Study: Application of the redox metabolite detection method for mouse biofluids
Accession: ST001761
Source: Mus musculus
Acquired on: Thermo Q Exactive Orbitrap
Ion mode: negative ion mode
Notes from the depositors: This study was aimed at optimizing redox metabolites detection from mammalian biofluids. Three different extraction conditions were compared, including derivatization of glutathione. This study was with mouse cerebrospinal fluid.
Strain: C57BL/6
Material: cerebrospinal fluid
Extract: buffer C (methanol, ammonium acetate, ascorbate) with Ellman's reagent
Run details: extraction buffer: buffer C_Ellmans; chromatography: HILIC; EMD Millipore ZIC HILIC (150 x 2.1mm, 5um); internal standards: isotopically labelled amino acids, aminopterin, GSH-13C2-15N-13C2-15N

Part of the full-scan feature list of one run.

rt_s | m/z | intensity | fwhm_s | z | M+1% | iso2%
20 | 135.971 | 8.1e5 | 15 | - | - | -
30 | 91.022 | 8.6e5 | 48 | - | - | -
33 | 135.971 | 9.5e5 | 32 | - | - | -
36 | 94.981 | 2.4e6 | 41 | - | - | -
50 | 94.981 | 2.4e6 | 8 | - | - | -
50 | 143.108 | 6.7e5 | 116 | - | - | -
58 | 91.022 | 8.3e5 | 9 | - | - | -
59 | 94.981 | 2.3e6 | 11 | - | - | -
70 | 135.971 | 9.5e5 | 30 | - | - | -
71 | 91.022 | 8.8e5 | 23 | - | - | -
83 | 94.981 | 2.5e6 | 30 | - | - | -
88 | 135.971 | 1.0e6 | 15 | 1 | 2 | -
95 | 91.022 | 8.3e5 | 9 | - | - | -
109 | 135.971 | 9.3e5 | 16 | - | - | -
112 | 298.943 | 3.6e6 | 6 | 1 | 4 | 5
113 | 422.996 | 4.6e7 | 9 | 1 | 18 | 8
113 | 379.007 | 4.2e7 | 9 | 1 | 17 | 9
113 | 226.018 | 1.0e7 | 9 | 1 | 10 | 1
113 | 333.014 | 8.0e6 | 9 | 1 | 16 | 9
113 | 847.005 | 3.2e6 | 9 | 1 | 40 | 24
113 | 454.968 | 1.0e6 | 9 | 1 | 19 | -
113 | 265.148 | 1.0e6 | 10 | 1 | 14 | 5
115 | 350.975 | 7.0e6 | 9 | 1 | 13 | 10
115 | 242.013 | 4.8e6 | 9 | 1 | 10 | 5
115 | 306.985 | 3.4e6 | 9 | 1 | 13 | 10
115 | 153.997 | 9.9e6 | 12 | 1 | 7 | 4
115 | 347.035 | 1.5e6 | 9 | 1 | 13 | 5
115 | 374.245 | 9.4e5 | 12 | - | - | -
116 | 318.998 | 5.1e6 | 10 | 1 | 16 | 19
116 | 212.002 | 4.9e6 | 10 | 1 | 9 | 5
116 | 832.988 | 3.0e6 | 9 | 1 | 39 | 24
116 | 818.973 | 9.9e5 | 7 | 1 | 33 | 22
116 | 152.989 | 8.9e5 | 13 | - | - | -
116 | 169.992 | 8.6e5 | 13 | 1 | 7 | -
117 | 364.991 | 2.3e7 | 10 | 1 | 15 | 8
117 | 408.981 | 2.2e7 | 10 | 1 | 17 | 8
117 | 291.003 | 1.0e6 | 10 | - | - | -
117 | 275.008 | 7.6e5 | 10 | 1 | 19 | 9
118 | 227.997 | 2.1e6 | 10 | 1 | 9 | 5
118 | 135.971 | 1.1e6 | 48 | - | - | -
120 | 547.962 | 2.8e6 | 8 | 1 | 22 | 41
124 | 91.022 | 8.4e5 | 24 | - | - | -
128 | 171.139 | 2.9e6 | 12 | 1 | 11 | -
136 | 143.108 | 8.8e5 | 82 | 1 | 10 | -
146 | 503.981 | 3.0e6 | 6 | 1 | 20 | 7
146 | 155.986 | 1.7e7 | 8 | 1 | 7 | 34
146 | 192.013 | 5.6e6 | 8 | 1 | 9 | -
146 | 515.981 | 5.5e6 | 6 | 1 | 21 | 7
146 | 236.002 | 3.3e6 | 6 | 1 | 11 | 4
146 | 199.976 | 3.0e6 | 8 | 1 | 8 | 30
146 | 125.988 | 2.6e6 | 8 | 1 | 5 | -
146 | 381.001 | 1.9e6 | 6 | 1 | 19 | 8
146 | 206.004 | 1.7e6 | 8 | 1 | 8 | 5
146 | 279.992 | 1.6e6 | 6 | 1 | 13 | 4
146 | 161.036 | 1.5e6 | 8 | 1 | 6 | -
146 | 560.993 | 1.5e6 | 6 | 1 | 22 | 6
146 | 277.029 | 1.2e6 | 6 | 1 | 15 | 7
146 | 138.020 | 8.3e5 | 12 | - | - | -
146 | 351.003 | 7.6e5 | 6 | 1 | 19 | 23
146 | 141.983 | 6.5e5 | 8 | 1 | 8 | 32
148 | 135.056 | 7.4e5 | 8 | - | - | -
155 | 147.020 | 9.5e5 | 18 | - | - | -
157 | 605.971 | 1.2e6 | 14 | 1 | 25 | 18
157 | 381.981 | 1.4e7 | 14 | 1 | 15 | 8
157 | 182.987 | 4.0e6 | 15 | 1 | 6 | 5
157 | 290.990 | 1.1e6 | 14 | 1 | 12 | -
161 | 138.020 | 1.0e6 | 21 | - | - | -
161 | 413.942 | 9.0e5 | 17 | 1 | 16 | 13
164 | 94.981 | 2.8e6 | 71 | - | - | -
164 | 91.022 | 1.1e6 | 35 | - | - | -
167 | 147.020 | 1.2e6 | 12 | - | - | -
169 | 170.001 | 3.3e6 | 12 | 1 | 7 | 32
169 | 261.937 | 7.5e5 | 15 | 1 | 8 | -
169 | 468.953 | 7.3e5 | 36 | 1 | 20 | 10
173 | 397.947 | 1.1e6 | 20 | - | - | -
173 | 138.020 | 1.1e6 | 9 | - | - | -
175 | 149.997 | 1.5e6 | 76 | 1 | 3 | -
175 | 150.990 | 9.3e5 | 73 | - | - | -
176 | 147.020 | 1.2e6 | 11 | - | - | -
178 | 446.971 | 6.5e6 | 43 | - | - | -
178 | 169.992 | 7.1e6 | 60 | - | - | -
178 | 366.970 | 1.0e6 | 16 | - | - | -
179 | 178.992 | 3.6e7 | 76 | - | - | -
184 | 180.988 | 1.6e6 | 79 | 1 | 12 | -
185 | 222.982 | 9.2e6 | 57 | 1 | 9 | -
185 | 381.970 | 8.6e6 | 18 | 1 | 15 | 8
185 | 193.008 | 7.0e6 | 126 | - | - | -
185 | 120.999 | 6.9e6 | 82 | - | - | -
185 | 179.995 | 2.8e6 | 72 | - | - | -
185 | 290.979 | 1.8e6 | 16 | - | - | -
185 | 138.020 | 1.2e6 | 12 | - | - | -
185 | 447.975 | 1.2e6 | 42 | - | - | -
185 | 161.989 | 8.3e5 | 73 | - | - | -
187 | 148.994 | 2.0e7 | 79 | - | - | -
187 | 147.020 | 1.3e6 | 12 | 1 | 10 | -
188 | 107.991 | 7.4e5 | 10 | - | - | -
193 | 110.991 | 3.0e6 | 6 | - | - | -
193 | 150.986 | 1.4e6 | 10 | - | - | -
194 | 94.981 | 2.9e6 | 34 | - | - | -
194 | 167.989 | 1.1e6 | 24 | 1 | 9 | 6
196 | 458.909 | 1.1e7 | 25 | 1 | 17 | 17
196 | 274.984 | 5.2e6 | 19 | 1 | 13 | 10
196 | 124.994 | 1.7e6 | 7 | - | - | -
196 | 152.971 | 9.8e5 | 30 | - | - | -
196 | 91.022 | 9.3e5 | 35 | - | - | -
196 | 151.963 | 7.9e5 | 25 | - | - | -
197 | 365.975 | 1.6e7 | 19 | 1 | 14 | 8
197 | 410.960 | 9.3e6 | 17 | 1 | 18 | 8
197 | 319.969 | 3.3e6 | 18 | 1 | 16 | 10
197 | 147.020 | 1.2e6 | 25 | - | - | -
197 | 123.009 | 7.4e5 | 9 | - | - | -
197 | 396.999 | 6.9e5 | 21 | 1 | 18 | -
200 | 135.986 | 1.2e6 | 9 | - | - | -
202 | 107.991 | 5.6e6 | 9 | - | - | -
202 | 138.986 | 2.5e6 | 7 | - | - | -
203 | 124.994 | 3.8e6 | 7 | - | - | -
205 | 170.009 | 5.0e6 | 18 | 1 | 7 | -
205 | 114.968 | 8.7e5 | 26 | - | - | -
206 | 426.937 | 1.6e8 | 24 | 1 | 17 | 12
206 | 430.928 | 7.6e5 | 15 | - | - | -
206 | 292.964 | 7.5e6 | 23 | 1 | 13 | 14
206 | 338.958 | 4.3e6 | 22 | 1 | 12 | 12
206 | 142.963 | 2.3e6 | 28 | - | - | -
206 | 135.971 | 7.7e5 | 40 | - | - | -
206 | 854.887 | 7.0e5 | 13 | 1 | 36 | 35
208 | 110.991 | 1.3e7 | 12 | - | - | -
208 | 123.009 | 1.6e6 | 28 | 1 | 10 | -
208 | 170.958 | 1.0e6 | 21 | - | - | -
209 | 124.994 | 5.2e6 | 6 | - | - | -
209 | 289.954 | 2.7e6 | 27 | 1 | 14 | -
209 | 230.947 | 1.7e6 | 22 | - | - | -
209 | 155.963 | 7.0e5 | 25 | - | - | -
210 | 382.948 | 1.8e6 | 26 | - | - | -
210 | 291.957 | 1.3e6 | 25 | - | - | -
211 | 184.961 | 8.8e7 | 29 | 1 | 7 | 9
211 | 154.963 | 3.4e7 | 28 | 1 | 6 | 10
211 | 126.968 | 1.4e7 | 28 | 1 | 6 | 9
211 | 107.991 | 8.3e6 | 6 | - | - | -
211 | 136.004 | 1.9e6 | 28 | - | - | -
211 | 229.954 | 1.1e6 | 10 | - | - | -
211 | 106.996 | 6.5e5 | 13 | - | - | -
213 | 261.958 | 9.1e5 | 22 | - | - | -
214 | 228.951 | 2.0e7 | 21 | - | - | -
214 | 138.020 | 4.2e6 | 7 | - | - | -
214 | 185.960 | 1.3e6 | 25 | - | - | -
214 | 156.966 | 9.1e5 | 19 | - | - | -
214 | 108.995 | 7.1e5 | 13 | - | - | -
217 | 110.991 | 1.8e7 | 9 | - | - | -
217 | 153.988 | 1.3e6 | 15 | - | - | -
218 | 822.913 | 2.5e6 | 16 | 1 | 28 | -
218 | 257.868 | 7.2e5 | 3 | - | - | -
219 | 153.992 | 8.8e6 | 19 | - | - | -
219 | 222.982 | 1.4e6 | 6 | - | - | -
219 | 197.480 | 8.2e5 | 7 | - | - | -
219 | 194.011 | 7.3e5 | 71 | - | - | -
221 | 257.955 | 9.0e5 | 6 | - | - | -
222 | 122.991 | 2.9e7 | 16 | 1 | 7 | -
222 | 138.980 | 1.3e6 | 7 | - | - | -
222 | 229.975 | 1.1e6 | 7 | - | - | -
222 | 154.993 | 8.9e5 | 7 | - | - | -
222 | 214.995 | 7.2e5 | 7 | - | - | -
224 | 229.998 | 1.2e6 | 11 | - | - | -
224 | 259.970 | 1.2e6 | 8 | - | - | -
224 | 257.951 | 9.8e5 | 3 | - | - | -
225 | 110.991 | 2.8e7 | 9 | - | - | -
227 | 123.986 | 2.1e6 | 25 | - | - | -
227 | 258.091 | 1.6e6 | 10 | - | - | -
227 | 394.923 | 1.1e6 | 3 | - | - | -
228 | 153.988 | 1.6e6 | 6 | - | - | -
228 | 189.979 | 1.3e6 | 12 | - | - | -
228 | 258.020 | 1.2e6 | 9 | - | - | -
228 | 416.947 | 9.8e5 | 7 | - | - | -
228 | 246.970 | 6.9e5 | 4 | - | - | -
230 | 129.019 | 1.5e6 | 21 | - | - | -
230 | 261.990 | 1.3e6 | 7 | - | - | -
230 | 259.963 | 1.2e6 | 4 | - | - | -
230 | 141.985 | 1.1e6 | 6 | - | - | -
230 | 257.943 | 1.1e6 | 6 | - | - | -
230 | 87.996 | 8.3e5 | 18 | - | - | -
230 | 87.995 | 6.9e5 | 18 | - | - | -
231 | 394.931 | 1.9e6 | 6 | - | - | -
231 | 258.998 | 1.6e6 | 9 | - | - | -
231 | 109.983 | 1.3e6 | 6 | - | - | -
231 | 202.013 | 1.2e6 | 9 | - | - | -
231 | 206.990 | 1.1e6 | 12 | - | - | -
233 | 140.982 | 1.4e7 | 16 | - | - | -
233 | 138.020 | 1.3e7 | 16 | - | - | -
234 | 122.991 | 4.2e7 | 13 | - | - | -
234 | 188.984 | 1.3e6 | 15 | - | - | -
236 | 262.977 | 1.1e6 | 7 | - | - | -
236 | 205.982 | 9.1e5 | 6 | - | - | -
237 | 306.967 | 1.4e6 | 7 | - | - | -
237 | 258.004 | 4.2e6 | 12 | - | - | -
237 | 229.975 | 1.9e6 | 7 | - | - | -
237 | 353.974 | 1.3e6 | 9 | - | - | -
238 | 110.991 | 4.4e7 | 16 | - | - | -
238 | 140.982 | 1.7e7 | 7 | - | - | -
238 | 153.993 | 1.4e7 | 22 | - | - | -
238 | 394.944 | 3.6e6 | 16 | - | - | -
238 | 394.931 | 2.1e6 | 4 | - | - | -
238 | 257.951 | 1.4e6 | 7 | - | - | -
238 | 259.966 | 1.4e6 | 8 | - | - | -
238 | 233.986 | 1.3e6 | 13 | - | - | -
240 | 197.977 | 2.1e6 | 22 | - | - | -
240 | 153.988 | 2.0e6 | 10 | - | - | -
240 | 159.985 | 1.8e6 | 13 | - | - | -
240 | 204.998 | 1.3e6 | 7 | - | - | -
240 | 281.249 | 8.8e5 | 6 | - | - | -
241 | 286.971 | 1.6e6 | 10 | - | - | -
241 | 257.939 | 1.7e6 | 9 | - | - | -
241 | 258.020 | 1.2e6 | 4 | - | - | -
243 | 82.996 | 2.2e6 | 51 | - | - | -
243 | 176.984 | 1.7e6 | 15 | - | - | -
243 | 261.990 | 1.4e6 | 10 | - | - | -
244 | 257.993 | 1.6e7 | 15 | 1 | 17 | -
244 | 257.959 | 4.6e6 | 8 | - | - | -
244 | 259.970 | 3.4e6 | 26 | - | - | -
244 | 309.985 | 3.2e6 | 26 | - | - | -
244 | 229.998 | 2.7e6 | 20 | - | - | -
244 | 395.000 | 2.6e6 | 13 | - | - | -
244 | 94.996 | 2.1e6 | 18 | - | - | -
244 | 138.968 | 1.6e6 | 9 | - | - | -
244 | 151.994 | 1.5e6 | 15 | - | - | -
244 | 353.974 | 1.2e6 | 4 | - | - | -
244 | 105.022 | 1.1e6 | 19 | - | - | -
246 | 243.985 | 3.1e6 | 13 | - | - | -
246 | 258.028 | 3.1e6 | 15 | - | - | -
246 | 259.963 | 2.4e6 | 26 | - | - | -
246 | 189.979 | 2.3e6 | 22 | - | - | -
246 | 201.997 | 1.5e6 | 13 | - | - | -
246 | 109.983 | 1.4e6 | 10 | - | - | -
246 | 108.995 | 9.4e5 | 10 | - | - | -
247 | 258.012 | 2.4e6 | 7 | - | - | -
247 | 153.993 | 1.5e7 | 7 | - | - | -
247 | 257.963 | 1.0e7 | 8 | - | - | -
247 | 204.979 | 8.5e6 | 42 | - | - | -
247 | 111.994 | 3.5e6 | 44 | - | - | -
247 | 168.046 | 2.7e6 | 38 | - | - | -
247 | 258.024 | 2.5e6 | 13 | - | - | -
247 | 206.990 | 2.0e6 | 18 | - | - | -
249 | 185.969 | 3.3e6 | 26 | - | - | -
249 | 215.987 | 1.8e6 | 7 | - | - | -
249 | 87.996 | 1.4e6 | 7 | - | - | -
249 | 108.004 | 1.4e6 | 16 | - | - | -
249 | 395.054 | 1.1e6 | 13 | - | - | -
250 | 394.944 | 6.7e6 | 10 | - | - | -
250 | 123.999 | 3.1e6 | 34 | - | - | -
250 | 258.008 | 3.0e6 | 6 | - | - | -
250 | 207.982 | 1.7e6 | 13 | - | - | -
250 | 395.174 | 1.2e6 | 19 | - | - | -
252 | 306.985 | 2.5e8 | 42 | - | - | -
252 | 233.982 | 1.2e7 | 30 | - | - | -
252 | 394.938 | 8.7e6 | 41 | - | - | -
252 | 257.959 | 5.9e6 | 9 | - | - | -
252 | 201.992 | 5.4e6 | 41 | - | - | -
252 | 261.996 | 3.9e6 | 22 | - | - | -
252 | 234.970 | 3.2e6 | 13 | - | - | -
252 | 98.743 | 2.7e6 | 41 | - | - | -
252 | 228.996 | 2.5e6 | 4 | - | - | -
252 | 154.997 | 1.4e6 | 10 | - | - | -
252 | 173.026 | 1.4e6 | 19 | - | - | -
253 | 257.967 | 2.3e7 | 41 | - | - | -
253 | 228.013 | 1.6e7 | 41 | - | - | -
253 | 277.995 | 2.3e6 | 6 | - | - | -
253 | 122.991 | 6.0e7 | 19 | 1 | 7 | 17
253 | 140.982 | 2.3e7 | 26 | - | - | -
253 | 155.993 | 8.4e6 | 32 | - | - | -
253 | 217.987 | 6.8e6 | 35 | - | - | -
253 | 162.002 | 5.6e6 | 32 | - | - | -
253 | 174.002 | 4.4e6 | 25 | - | - | -
253 | 198.002 | 4.2e6 | 32 | - | - | -
253 | 134.007 | 3.9e6 | 26 | - | - | -
253 | 138.991 | 3.2e6 | 16 | - | - | -
253 | 138.980 | 3.1e6 | 15 | - | - | -
253 | 226.009 | 3.0e6 | 29 | - | - | -
253 | 398.967 | 2.9e6 | 17 | - | - | -
253 | 184.023 | 2.8e6 | 35 | - | - | -
253 | 153.988 | 2.0e6 | 10 | - | - | -
254 | 261.511 | 1.6e6 | 41 | - | - | -
255 | 257.982 | 4.0e9 | 41 | 1 | 14 | 9
255 | 229.987 | 4.0e8 | 41 | 1 | 13 | 9
255 | 275.979 | 7.9e7 | 41 | 1 | 13 | -
255 | 273.976 | 7.6e7 | 41 | 1 | 15 | 10
255 | 110.991 | 5.3e7 | 13 | - | - | -
255 | 200.018 | 3.4e7 | 41 | - | - | -
255 | 227.005 | 2.5e7 | 36 | - | - | -
255 | 242.982 | 2.3e7 | 37 | - | - | -
255 | 199.010 | 2.2e7 | 41 | 1 | 13 | -
255 | 352.971 | 9.2e6 | 25 | - | - | -
255 | 244.973 | 8.8e6 | 32 | - | - | -
255 | 199.983 | 6.8e6 | 42 | - | - | -
255 | 228.979 | 5.2e6 | 15 | - | - | -
255 | 168.984 | 4.8e6 | 32 | - | - | -
255 | 201.002 | 4.1e6 | 39 | - | - | -
255 | 225.997 | 4.0e6 | 19 | - | - | -
255 | 214.995 | 3.0e6 | 19 | - | - | -
255 | 205.974 | 2.8e6 | 34 | - | - | -
255 | 233.977 | 2.2e6 | 7 | - | - | -
255 | 201.996 | 1.6e6 | 13 | - | - | -
256 | 308.991 | 3.6e6 | 22 | - | - | -
256 | 123.986 | 2.8e6 | 37 | - | - | -
256 | 352.981 | 1.9e6 | 15 | - | - | -
256 | 202.013 | 1.8e6 | 12 | - | - | -
256 | 307.003 | 1.4e6 | 4 | - | - | -
257 | 276.988 | 5.2e6 | 31 | - | - | -
257 | 397.964 | 1.9e7 | 42 | - | - | -
257 | 277.976 | 7.3e6 | 38 | - | - | -
257 | 229.959 | 4.2e6 | 29 | - | - | -
257 | 394.931 | 3.3e6 | 6 | - | - | -
257 | 124.987 | 3.3e6 | 45 | - | - | -
257 | 202.987 | 2.9e6 | 37 | - | - | -
257 | 241.974 | 2.7e6 | 16 | - | - | -
257 | 82.996 | 1.9e6 | 15 | - | - | -
257 | 188.984 | 1.9e6 | 25 | - | - | -
257 | 176.018 | 1.4e6 | 6 | - | - | -
257 | 258.548 | 1.1e6 | 7 | - | - | -
257 | 199.991 | 1.0e6 | 6 | - | - | -
259 | 203.995 | 1.1e7 | 42 | 1 | 10 | -
259 | 212.018 | 2.8e6 | 39 | - | - | -
259 | 212.984 | 2.6e6 | 42 | - | - | -
259 | 262.988 | 2.4e6 | 10 | - | - | -
259 | 228.008 | 2.0e6 | 10 | - | - | -
259 | 244.008 | 1.1e6 | 7 | - | - | -
260 | 110.991 | 5.5e7 | 12 | - | - | -
260 | 307.989 | 3.2e7 | 42 | - | - | -
260 | 172.023 | 1.1e7 | 42 | - | - | -
260 | 230.981 | 1.1e7 | 33 | - | - | -
260 | 245.982 | 7.4e6 | 27 | - | - | -
260 | 261.973 | 6.8e6 | 25 | 1 | 25 | -
260 | 305.970 | 5.2e6 | 37 | - | - | -
260 | 151.981 | 4.9e6 | 45 | - | - | -
260 | 177.979 | 4.5e6 | 34 | - | - | -
260 | 258.008 | 3.7e6 | 5 | - | - | -
260 | 164.989 | 3.4e6 | 37 | - | - | -
260 | 229.998 | 2.6e6 | 4 | - | - | -
260 | 87.995 | 1.5e6 | 18 | - | - | -
260 | 416.947 | 1.2e6 | 7 | - | - | -
262 | 138.986 | 5.0e8 | 42 | 1 | 7 | -
262 | 152.989 | 2.8e8 | 47 | - | - | -
262 | 153.997 | 1.6e8 | 42 | 1 | 8 | -
262 | 169.992 | 1.5e8 | 42 | 1 | 8 | 4
262 | 197.987 | 1.4e8 | 41 | 1 | 7 | -
262 | 790.942 | 1.4e8 | 29 | 1 | 36 | 22
262 | 350.976 | 1.0e8 | 37 | 1 | 13 | -
262 | 196.979 | 3.3e7 | 42 | - | - | -
262 | 261.980 | 2.8e7 | 41 | 1 | 11 | -
262 | 308.981 | 2.5e7 | 39 | - | - | -
262 | 138.020 | 2.1e7 | 34 | 1 | 11 | -
262 | 257.993 | 2.0e7 | 6 | - | - | -
262 | 213.992 | 1.9e7 | 42 | - | - | -
262 | 260.992 | 1.8e7 | 25 | - | - | -
262 | 107.991 | 1.7e7 | 56 | - | - | -
262 | 154.985 | 1.6e7 | 42 | - | - | -
262 | 258.000 | 1.0e7 | 26 | - | - | -
262 | 216.979 | 8.7e6 | 35 | - | - | -
262 | 215.995 | 7.6e6 | 42 | - | - | -
262 | 394.987 | 7.5e6 | 6 | 1 | 16 | -
262 | 258.004 | 6.0e6 | 9 | - | - | -
262 | 171.015 | 5.5e6 | 39 | - | - | -
262 | 175.010 | 5.5e6 | 37 | - | - | -
262 | 232.993 | 4.7e6 | 34 | - | - | -
262 | 232.986 | 4.5e6 | 32 | - | - | -
262 | 87.885 | 4.4e6 | 28 | - | - | -
262 | 201.021 | 4.3e6 | 37 | - | - | -
262 | 214.987 | 4.2e6 | 35 | - | - | -
262 | 106.996 | 4.2e6 | 29 | - | - | -
262 | 139.985 | 3.8e6 | 32 | - | - | -
262 | 395.000 | 3.4e6 | 16 | - | - | -
262 | 87.883 | 3.4e6 | 28 | - | - | -
262 | 173.007 | 2.9e6 | 34 | - | - | -
262 | 398.956 | 2.0e6 | 32 | - | - | -
262 | 189.992 | 1.9e6 | 18 | - | - | -
262 | 87.996 | 1.5e6 | 15 | - | - | -
262 | 353.975 | 1.4e6 | 8 | - | - | -
262 | 78.906 | 1.4e6 | 42 | - | - | -
263 | 303.975 | 6.0e7 | 41 | 1 | 15 | -
263 | 256.974 | 4.1e6 | 28 | - | - | -
263 | 261.519 | 2.1e6 | 39 | - | - | -
263 | 232.974 | 2.5e7 | 38 | - | - | -
263 | 257.970 | 2.0e7 | 26 | - | - | -
263 | 205.987 | 1.6e7 | 42 | - | - | -
263 | 135.986 | 6.5e6 | 47 | - | - | -
263 | 257.959 | 5.3e6 | 6 | - | - | -
263 | 257.870 | 3.3e6 | 6 | - | - | -
263 | 94.996 | 3.0e6 | 10 | - | - | -
263 | 159.985 | 2.9e6 | 16 | - | - | -
263 | 229.016 | 2.6e6 | 9 | - | - | -
263 | 259.963 | 2.5e6 | 3 | - | - | -
263 | 215.987 | 2.0e6 | 7 | - | - | -
263 | 259.966 | 1.6e6 | 7 | - | - | -
263 | 234.985 | 1.5e6 | 6 | - | - | -
264 | 394.965 | 1.5e9 | 43 | 1 | 16 | 8
265 | 112.987 | 3.2e6 | 44 | - | - | -
265 | 321.985 | 2.4e6 | 8 | - | - | -
265 | 301.012 | 2.2e6 | 16 | - | - | -
265 | 153.989 | 1.9e6 | 7 | - | - | -
265 | 381.982 | 1.6e6 | 9 | - | - | -
265 | 151.994 | 1.4e6 | 10 | - | - | -
266 | 306.967 | 1.5e6 | 10 | - | - | -
266 | 258.012 | 2.2e6 | 3 | - | - | -
